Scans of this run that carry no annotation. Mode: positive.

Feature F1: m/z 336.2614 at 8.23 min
strong (>30%): 108.0524 108.8628 157.0194 181.0530 184.9921 189.0019 253.0658 276.1992 278.9813 318.2473

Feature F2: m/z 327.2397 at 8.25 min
strong (>30%): 325.2094 325.2729
medium (5-30%): 105.0713 109.1017 171.9345 208.0499 225.1763 251.1413 319.1979 325.1647

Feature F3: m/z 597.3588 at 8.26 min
strong (>30%): 172.1172 319.1961 337.2076 343.1981 386.1851 595.2906
medium (5-30%): 211.1242 253.1420 338.2094 344.1964

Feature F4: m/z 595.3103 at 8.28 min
strong (>30%): 253.1328 337.1589 337.1986 343.1881 361.2004 386.1931 387.1880 438.2158 479.2466 531.2438

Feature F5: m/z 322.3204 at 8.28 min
strong (>30%): 114.0861 125.0983 184.2048 206.1077 217.1992 226.2223 252.2337 264.2612 266.2319 268.1709

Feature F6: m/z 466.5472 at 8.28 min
strong (>30%): 145.0991 171.1313 251.1692 317.1951 326.2190 377.3896 411.7637 423.3376 463.2941 464.2724

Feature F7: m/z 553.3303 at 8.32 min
strong (>30%): 111.0538 145.0271 216.0726 272.2373 299.1959 300.1954 407.8194 456.0841
medium (5-30%): 305.2545 505.2518

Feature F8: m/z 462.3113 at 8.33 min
strong (>30%): 171.1141 173.1288 199.0574 221.1532 305.2580 337.2674 349.2044 369.2049 402.2719 460.3292

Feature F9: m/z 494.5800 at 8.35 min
strong (>30%): 109.0995 223.0992 228.1423 280.1689 314.1790 342.1463 375.1547 410.3235 451.4169 454.2968

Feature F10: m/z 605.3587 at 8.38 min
strong (>30%): 325.2143 326.2075 349.2151 559.2217 603.4119
medium (5-30%): 289.1641 305.2452 350.2148 550.2568 591.2807

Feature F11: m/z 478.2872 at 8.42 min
strong (>30%): 131.0938 173.1283 207.1027 258.0884 343.1893 382.7119 383.1870 409.7338 458.4407 476.4455

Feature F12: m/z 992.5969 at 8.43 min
strong (>30%): 462.2943 553.2560 554.2533
medium (5-30%): 134.9385 161.0949 405.7713 462.2282 463.3051 464.8978 549.3097

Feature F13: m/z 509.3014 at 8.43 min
strong (>30%): 139.1461 153.1296 190.1152 297.1885 310.2114 381.2649 392.2196 398.1541 437.2237 507.3431

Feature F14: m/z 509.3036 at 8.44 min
strong (>30%): 139.1170 172.0568 189.1564 225.2235 237.2221 255.2321 259.0992 310.1839 321.1558 396.2154

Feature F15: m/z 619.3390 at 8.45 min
strong (>30%): 202.1224 272.1246 287.1599 316.1799 318.1125 349.2124 350.2162 380.2189 398.2297 399.2312

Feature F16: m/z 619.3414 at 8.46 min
strong (>30%): 202.1187 287.1615 318.1126 349.2086 350.2154 398.2290 399.2346 601.3079 617.2795
medium (5-30%): 319.1223

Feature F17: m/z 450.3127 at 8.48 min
strong (>30%): 368.2936 369.2953
medium (5-30%): 111.0766 141.0730 269.2206 295.7491 307.6681 316.7122 349.2118 390.2809

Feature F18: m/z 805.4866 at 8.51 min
strong (>30%): 300.1385 323.2282 352.2269 368.2025 384.1941 396.2502 432.2019 462.2091 462.2966 803.4569

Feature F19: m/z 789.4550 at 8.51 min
strong (>30%): 148.0729 188.1079 368.2002 380.2237 417.2178 432.1975 448.1874 743.4487 787.4077 787.5349

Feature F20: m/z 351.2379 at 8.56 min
strong (>30%): 191.0330 215.0658 215.1855 220.1211 230.0697 263.1748 293.2563 325.2055 349.1792 349.2107

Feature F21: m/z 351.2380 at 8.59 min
strong (>30%): 97.9753 129.8665 171.1157 177.0845 195.1068 261.1162 277.1819 279.9423 348.3326 349.2116

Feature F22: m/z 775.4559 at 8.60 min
strong (>30%): 399.2134
medium (5-30%): 119.0880 337.2491 380.2693 400.2152 401.2094 404.2938 443.2421 462.2997 772.4134

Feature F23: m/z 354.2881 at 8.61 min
strong (>30%): 95.0815 163.0413 178.0819 186.9950 191.1381 227.1425 255.1753 331.3002 336.2707 352.2348

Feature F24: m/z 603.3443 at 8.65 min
strong (>30%): 116.0504 174.0890 241.1497 316.1856 322.2162 351.2228 352.2254 399.2302 585.3189 601.4210

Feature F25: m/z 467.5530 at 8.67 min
strong (>30%): 109.1056 145.0919 161.0144 214.2571 223.0931 225.0982 242.2769 399.2716 455.6846 465.1135

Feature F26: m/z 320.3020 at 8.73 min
strong (>30%): 318.2379
medium (5-30%): 115.0229 142.9323 157.1033 220.8123 221.1495 235.0864 237.9267 275.2658 295.1996

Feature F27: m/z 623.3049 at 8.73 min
strong (>30%): 476.2202 503.2212 515.2402 531.2328 550.2547 551.2637 552.2841 559.2302 606.2794 621.3345

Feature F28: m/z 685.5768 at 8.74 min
strong (>30%): 160.0781 228.1481 262.0907 269.1854 336.2318 397.3159 398.3063 432.2143 667.5198 682.4855

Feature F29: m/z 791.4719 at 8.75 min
strong (>30%): 416.2235
medium (5-30%): 366.2371 380.2037 398.2132 399.2168 417.2263 418.2222
weak (<5%): 367.2476 400.2182 448.1934

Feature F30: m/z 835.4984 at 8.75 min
strong (>30%): 301.2108 302.2114 382.2219 428.2195 430.2377 446.2296 555.2376 556.2401 577.2192 679.3561

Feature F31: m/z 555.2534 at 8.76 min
strong (>30%): 301.2119
medium (5-30%): 302.2142
weak (<5%): 299.1987 303.2166 537.2242 538.2354

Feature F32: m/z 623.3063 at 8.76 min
strong (>30%): 292.2604 349.2105 351.2815 475.2133 515.2316 531.2388 535.2336 537.2213 550.2557 555.2314

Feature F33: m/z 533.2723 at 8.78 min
strong (>30%): 500.2201 515.2452 516.2484
medium (5-30%): 383.2542 486.1966 487.2453 489.2291 501.2234 505.2649 517.2520

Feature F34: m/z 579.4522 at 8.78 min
strong (>30%): 301.2092
medium (5-30%): 88.0905 181.1085 302.2122 303.2175 325.2092 577.2948 577.3344 577.4133 577.4574

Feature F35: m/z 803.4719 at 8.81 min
strong (>30%): 380.2885 398.2136 416.2234 417.2210 428.2198 442.3329
medium (5-30%): 174.0917 392.1978 399.2169 410.2074

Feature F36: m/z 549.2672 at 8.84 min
strong (>30%): 461.1940 476.2197 477.2235 478.2344 503.2441 504.2493 521.2529
medium (5-30%): 447.1852 462.1867 475.2448

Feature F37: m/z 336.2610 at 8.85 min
strong (>30%): 122.1068 150.1382 184.1697 247.2044 278.2200 294.2358 294.7377 295.1986 313.2038 317.2218

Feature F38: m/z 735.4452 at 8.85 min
strong (>30%): 366.2422 380.2993 392.1715 430.2448 432.2214 433.2095 455.1961 732.4183
medium (5-30%): 148.1548 432.0424

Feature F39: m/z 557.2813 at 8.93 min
strong (>30%): 174.0904 218.0818 235.1238 258.1422 267.1504 338.3850 381.1404 505.5490 539.7599 555.3487

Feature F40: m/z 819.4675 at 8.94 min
strong (>30%): 398.2232 494.5629
medium (5-30%): 287.1607 330.1472 370.1842 380.2083 385.2253 416.1951 495.5638 496.5713

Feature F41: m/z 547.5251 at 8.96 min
strong (>30%): 109.1074 213.1696 476.2064 477.2610 493.2246 503.2458 504.2522 505.2701 521.2544 529.5054

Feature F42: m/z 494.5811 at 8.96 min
strong (>30%): 148.0914 189.1613 190.1425 217.1105 241.1672 242.2825 292.3125 327.2213 445.7414 492.4131

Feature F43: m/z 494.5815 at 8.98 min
strong (>30%): 111.1145 149.9308 210.0058 213.1235 213.1468 217.1373 242.2804 263.2072 263.2421 339.2252

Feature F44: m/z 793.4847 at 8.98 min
strong (>30%): 416.2207 791.4451
medium (5-30%): 174.0954 380.2009 398.2130 417.2235 418.2238 432.1982 433.2220 450.2062

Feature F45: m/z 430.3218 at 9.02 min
strong (>30%): 149.0945 185.1241 278.1864 342.2339 375.3042 390.2424 393.3160 394.3078 411.3322 427.3002

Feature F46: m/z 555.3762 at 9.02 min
strong (>30%): 150.1209 174.0872 210.0889 220.0775 301.2071 330.2244 553.3629 553.4133
medium (5-30%): 141.0732 413.3518

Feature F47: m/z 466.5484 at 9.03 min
strong (>30%): 464.3129
medium (5-30%): 155.0796 208.1238 226.0155 227.0699 242.2866 277.1119 285.1304 373.8136 440.1630

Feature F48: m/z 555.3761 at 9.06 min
strong (>30%): 150.1304 174.0863 301.2111 344.2631
medium (5-30%): 194.1153 196.0976 210.0823 274.1116 302.2531 319.1607

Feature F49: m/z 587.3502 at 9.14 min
strong (>30%): 142.0775 174.0884 220.0756 221.0806 336.2378 344.2593 366.2380 367.2429 398.2126 585.4174

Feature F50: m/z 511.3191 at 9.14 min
strong (>30%): 95.0834 118.1262 125.0961 239.2368 281.9706 399.2083 413.2797 415.1903 508.5850 509.5773

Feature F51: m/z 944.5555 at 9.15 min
strong (>30%): 267.1030 301.2137 400.2325 415.1888 535.3093 775.4472 776.4570 777.4633 941.6397 942.5710

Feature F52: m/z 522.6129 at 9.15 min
strong (>30%): 128.1463 130.1570 149.0987 180.0979 184.8943 188.9896 222.0955 245.1623 302.7354 520.5891

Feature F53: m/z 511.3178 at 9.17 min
strong (>30%): 144.1011 151.0736 184.1021 224.1109 248.1001 352.6920 377.2465 453.0332 508.3611 508.5787

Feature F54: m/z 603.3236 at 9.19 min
strong (>30%): 175.1245 215.1438 308.2238 339.2164 348.1724 350.3184 374.2754 600.3342 601.2007 601.3331

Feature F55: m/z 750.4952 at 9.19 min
strong (>30%): 366.2372 416.2249 417.2293
medium (5-30%): 322.2202 376.2339 418.2232 709.3533 709.3884 710.3867 710.4695

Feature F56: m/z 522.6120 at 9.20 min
strong (>30%): 127.8736 151.1052 155.1093 171.0816 194.0598 270.3111 272.1515 308.1330 373.2250 453.1723

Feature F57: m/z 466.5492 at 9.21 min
strong (>30%): 149.0520 149.0690 224.2025 242.2874 300.0221 382.3148 440.9683 443.2029 455.7681 464.3152

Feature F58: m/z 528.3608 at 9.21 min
strong (>30%): 173.0602 174.8849 192.0794 203.1944 248.3094 299.2098 364.4031 376.2216 424.9756 495.3215

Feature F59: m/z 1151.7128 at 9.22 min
strong (>30%): 587.3284
medium (5-30%): 588.3309 589.3344
weak (<5%): 109.0928 315.0461 339.1952 362.9153 376.2195 418.3266 690.4111

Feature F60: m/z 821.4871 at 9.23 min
strong (>30%): 819.4714
medium (5-30%): 367.2385 380.2644 398.2299 414.2432 430.2377 432.1989 464.1908 528.3354 819.5779

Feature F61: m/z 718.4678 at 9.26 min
strong (>30%): 416.2224
medium (5-30%): 171.1158 325.2160 366.2422 367.2484 398.2150 417.2267 715.4632 716.4326 716.5170

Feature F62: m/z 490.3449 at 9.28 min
strong (>30%): 73.0628 78.9100 105.0713 139.8565 190.0062 270.3182 333.6845 408.3217 409.3447 449.3252

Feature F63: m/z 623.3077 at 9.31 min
strong (>30%): 545.2582 546.2543 564.2776 573.2529
medium (5-30%): 406.2013 421.2353 476.2188 535.2747 565.2595 587.3315

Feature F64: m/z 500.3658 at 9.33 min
strong (>30%): 149.0948 155.8288 265.1769 319.1787 365.1864 441.2153 449.0378 457.1234 458.1196 497.8384

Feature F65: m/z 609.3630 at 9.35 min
strong (>30%): 406.1791 407.1867 421.2397 493.2672 507.2620 508.2712 522.2941 581.3090 582.3141
medium (5-30%): 172.1199

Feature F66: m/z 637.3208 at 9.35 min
strong (>30%): 563.2653 564.2653 634.4449
medium (5-30%): 226.9448 350.2401 435.2204 436.2267 462.2079 535.2350 535.2742

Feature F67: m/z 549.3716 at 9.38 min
strong (>30%): 116.0507 172.1157 344.2584 345.2690 450.2876 451.2976
medium (5-30%): 173.1170 204.0865 433.3335 452.2865

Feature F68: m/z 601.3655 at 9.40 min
strong (>30%): 380.2564
medium (5-30%): 174.0884 220.0755 244.0832 376.2216 381.2631 412.2287 598.3818 599.3776 599.4608

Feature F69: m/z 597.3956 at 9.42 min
strong (>30%): 220.0781 380.2575 595.3282
medium (5-30%): 174.0852 252.0557 350.2452 358.2758 366.2458 412.2287 519.3045

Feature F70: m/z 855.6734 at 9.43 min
strong (>30%): 439.3186 440.3197
medium (5-30%): 457.3263 466.5357 853.6056
weak (<5%): 283.2044 365.3182 441.3203 459.3201 480.3131

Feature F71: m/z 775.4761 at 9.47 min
strong (>30%): 366.2384 368.2000 369.2013 432.1991
medium (5-30%): 301.1472 384.1976 400.2276 433.1982 434.1891 773.4432

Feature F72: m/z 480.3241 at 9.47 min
strong (>30%): 439.3167 440.3138
medium (5-30%): 98.0616 126.0574 145.1009 154.0919 243.2795 376.2408 378.1115 478.3167

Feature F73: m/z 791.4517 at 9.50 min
strong (>30%): 787.4566 788.4615 789.4543
medium (5-30%): 209.1303 366.2303 379.9303 382.2086 429.3497 463.3586 571.9529

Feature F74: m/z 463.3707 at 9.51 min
strong (>30%): 55.0430 148.0653 205.0919 351.1689 382.3275 400.1632 421.2527 445.4027 461.2699 461.3128

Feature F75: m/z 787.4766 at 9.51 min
strong (>30%): 148.0750 174.0871 189.1182 366.2408 368.2027 380.1978 400.2214 432.1941 433.1993 785.4774

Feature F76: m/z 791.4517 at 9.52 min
strong (>30%): 787.4517 788.4525 789.4546
medium (5-30%): 148.0730 300.1413 369.1998 398.2000 400.2288 445.2092 494.5651

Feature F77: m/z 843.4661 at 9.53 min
strong (>30%): 775.4509 776.4536 777.4536
medium (5-30%): 366.2456 368.1988 400.2317 432.1993 775.2937 778.4380
weak (<5%): 148.0652

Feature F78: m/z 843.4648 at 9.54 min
strong (>30%): 775.4493 776.4502 777.4445
medium (5-30%): 366.2343 432.2007 778.4500 779.4427
weak (<5%): 220.0778 344.2640 471.1147

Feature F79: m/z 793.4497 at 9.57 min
strong (>30%): 789.4518 791.4249
medium (5-30%): 329.1973 370.1929 400.2293 467.8112 585.3553 734.4025 753.4688 790.4542

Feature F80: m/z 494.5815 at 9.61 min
strong (>30%): 410.3397 492.3430
medium (5-30%): 112.0791 242.2818 270.3176 411.3374 453.2543 455.1129 464.9306 491.3542

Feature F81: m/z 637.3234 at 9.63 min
strong (>30%): 559.2695 560.2729
medium (5-30%): 473.2314 503.2401 549.2830 561.2736 587.2630 588.2658 619.2900 620.2921

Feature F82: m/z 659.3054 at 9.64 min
strong (>30%): 540.2159 599.2595 600.2670 628.2596 641.2722
medium (5-30%): 537.2241 538.2263 583.2676 627.2607 657.5149

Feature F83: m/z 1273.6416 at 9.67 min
strong (>30%): 637.2996 638.3024
medium (5-30%): 280.3043 559.2922 619.2846 620.3045 639.3079 640.3109 659.2876
weak (<5%): 507.3143

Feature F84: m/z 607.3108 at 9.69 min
strong (>30%): 547.2698 548.2719
medium (5-30%): 447.2096 460.2190 461.2273 487.2456 505.2303 575.2563 578.2594 605.4247

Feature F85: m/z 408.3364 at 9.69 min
strong (>30%): 91.0645 97.0218 116.0518 126.0479 167.0649 216.2607 348.3255 348.3869 389.3119 406.2799

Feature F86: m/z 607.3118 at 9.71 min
strong (>30%): 547.2708 548.2681 549.2844
medium (5-30%): 360.2397 447.2116 460.2198 461.2269 473.2306 505.2246 519.2386

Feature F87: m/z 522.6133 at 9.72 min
strong (>30%): 103.0103 161.0568 175.1400 223.2321 268.2872 269.8804 390.1605 391.2462 415.4576 474.1951

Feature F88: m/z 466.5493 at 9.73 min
strong (>30%): 148.0359 178.9908 183.0582 274.2534 288.9539 329.2384 340.0576 388.2960 397.2270 456.4275

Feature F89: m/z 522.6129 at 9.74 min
strong (>30%): 191.0720 210.1211 239.2489 270.2733 304.0069 357.2058 358.8364 481.1597 485.0135 520.5707

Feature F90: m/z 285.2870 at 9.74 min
strong (>30%): 97.0946 101.0584 112.0310 135.1166 149.1494 201.1713 215.1991 219.1953 254.1391 283.1621

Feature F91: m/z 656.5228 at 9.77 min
strong (>30%): 109.1058 263.1465 329.2433 376.2353 380.2910 402.2874 539.2059 620.2928 620.9621 654.4455

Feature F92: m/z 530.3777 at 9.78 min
strong (>30%): 108.9207 143.1756 160.1217 161.1736 173.1629 293.1668 329.2380 465.2202 466.2290 527.1953

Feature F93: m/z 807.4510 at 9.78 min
strong (>30%): 366.2424 368.2044 398.2139 432.2017 433.2030 464.1733 805.4405
medium (5-30%): 148.0742 367.2449 399.2184

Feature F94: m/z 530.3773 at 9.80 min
strong (>30%): 92.9219 142.0960 149.0909 193.1152 269.1584 288.9366 318.2441 436.1172 452.3514 528.8078

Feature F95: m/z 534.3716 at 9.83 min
strong (>30%): 531.3627 532.3579
medium (5-30%): 105.0689 164.0531 182.0633 287.1772 359.1609 374.2292 455.2547 466.2294

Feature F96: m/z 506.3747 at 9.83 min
strong (>30%): 98.0619 232.1301 298.1645 315.1455 337.2303 424.3568 425.3532 487.4405 504.3387 504.3685

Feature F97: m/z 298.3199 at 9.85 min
strong (>30%): 296.2568
medium (5-30%): 59.0146 68.9870 111.0493 125.0623 142.0865 163.1499 193.9043 267.1379 278.2500

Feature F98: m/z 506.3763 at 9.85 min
strong (>30%): 106.0687 212.0814 298.3629 355.2527 413.1529 416.2372 424.3673 440.3043 441.3373 462.4035

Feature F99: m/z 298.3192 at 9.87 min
strong (>30%): 296.2579
medium (5-30%): 115.1084 126.0659 142.0852 171.9990 184.2124 230.2869 244.8562 275.2528 296.1875

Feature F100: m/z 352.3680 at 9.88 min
strong (>30%): 95.0890 127.1139 156.1296 164.0384 199.1664 282.2727 297.2948 311.1269 311.2920 337.8040

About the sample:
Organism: Cyanobacteria
MS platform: maXis
Study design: A collection of cyanobacterial samples (plate 31) analysed by LC-MS/MS on a maXis instrument for GNPS molecular networking. Runs are fractions or extracts of different cyanobacterial strains, with no designed comparison between conditions.
Method: maXis instrument
Data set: Cyanobacterial collection Plate31
Tags: cyanobacteria
